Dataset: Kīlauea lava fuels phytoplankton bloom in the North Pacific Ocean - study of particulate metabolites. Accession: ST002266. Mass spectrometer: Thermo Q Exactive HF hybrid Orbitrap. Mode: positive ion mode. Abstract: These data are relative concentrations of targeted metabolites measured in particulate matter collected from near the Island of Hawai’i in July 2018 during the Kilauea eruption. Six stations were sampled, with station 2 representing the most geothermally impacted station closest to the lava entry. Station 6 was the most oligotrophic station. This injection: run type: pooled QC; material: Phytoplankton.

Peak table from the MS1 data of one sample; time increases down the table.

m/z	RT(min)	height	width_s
237.1122	8.61	5.5e4	3
209.1173	8.61	5.0e4	4
333.1673	8.61	4.9e4	4
284.0410	8.61	4.1e4	11
231.9709	8.61	3.4e4	24
356.2432	8.62	7.0e4	3
255.1228	8.62	5.8e4	3
174.9990	8.62	3.4e4	13
156.9907	8.62	3.3e5	2
102.0413	8.62	8.3e4	8
141.9836	8.62	7.2e4	2
127.9669	8.62	3.3e4	42
141.0139	8.63	9.4e4	318
303.8839	8.63	7.6e4	5
317.1960	8.63	3.3e4	2
188.5635	8.63	2.5e5	15
95.0496	8.63	2.4e5	4
216.0959	8.63	9.0e4	10
245.1749	8.63	5.0e4	3
365.1749	8.63	4.1e4	3
112.5198	8.63	3.3e4	3
149.0234	8.64	3.2e5	20
274.9932	8.64	7.4e4	217
111.0236	8.64	4.3e4	5
319.0537	8.64	1.7e5	33
141.9835	8.64	6.8e4	2
92.5228	8.64	3.9e4	37
169.0088	8.65	7.3e4	27
157.9874	8.65	4.1e4	240
190.0582	8.65	3.9e4	32
133.5301	8.65	3.8e4	19
98.0605	8.65	3.4e4	12
90.0089	8.66	3.4e4	4
304.6904	8.66	5.3e4	8
122.5566	8.66	4.0e4	8
144.9939	8.66	3.9e4	10
104.0090	8.66	3.9e4	109
187.1264	8.66	3.7e4	20
110.0283	8.66	3.5e4	13
139.0289	8.66	3.3e4	7
209.0767	8.67	1.1e5	13
102.0917	8.67	1.0e5	9
274.0897	8.67	5.2e4	8
94.5459	8.67	1.5e5	3
102.0275	8.67	8.4e4	9
295.2269	8.67	5.5e4	3
157.0859	8.67	3.7e4	25
189.0651	8.67	3.3e4	8
331.2479	8.68	9.5e4	3
353.2298	8.68	4.7e4	2
313.2374	8.68	4.0e4	3
216.0964	8.68	8.5e4	18
99.0445	8.68	3.3e4	30
189.0597	8.70	8.1e4	24
122.5573	8.70	3.3e4	7
156.9906	8.70	3.1e5	2
94.5465	8.70	1.4e5	5
343.2957	8.70	1.3e5	3
222.5738	8.70	6.4e4	7
99.0141	8.70	4.4e4	2
122.5365	8.70	3.8e4	48
142.0039	8.70	3.8e4	51
95.0496	8.72	2.4e5	2
112.0509	8.72	3.6e4	36
295.1905	8.72	3.3e4	2
111.0205	8.72	8.1e5	6
277.1799	8.72	4.0e4	6
188.5634	8.73	2.3e5	5
94.5463	8.73	1.4e5	6
141.9835	8.73	7.4e4	5
99.0140	8.73	5.5e4	2
171.1010	8.74	3.4e4	10
147.0078	8.75	3.3e4	56
156.9906	8.75	2.9e5	5
167.0703	8.75	5.4e4	16
123.1170	8.75	3.3e4	9
404.2068	8.76	8.6e4	2
432.2383	8.76	4.1e4	3
189.9797	8.76	3.3e4	2
387.1802	8.76	1.0e5	3
110.0284	8.76	3.5e4	25
150.1278	8.76	3.4e4	46
102.0410	8.77	8.6e4	12
141.9836	8.77	8.2e4	6
122.5573	8.77	3.7e4	4
99.0141	8.78	5.3e4	3
90.0088	8.78	3.7e4	3
111.0206	8.80	7.0e5	2
149.0234	8.80	3.0e5	27
94.5466	8.80	1.5e5	6
129.5357	8.80	3.5e4	2
188.5634	8.80	2.1e5	17
195.1017	8.80	1.1e5	18
99.0140	8.81	3.8e4	1
200.9913	8.83	5.7e4	64
90.0088	8.84	4.3e4	10
288.2533	8.84	3.5e4	3
146.0386	8.85	8.9e4	432
141.9835	8.85	6.9e4	3
189.0650	8.85	3.3e4	2
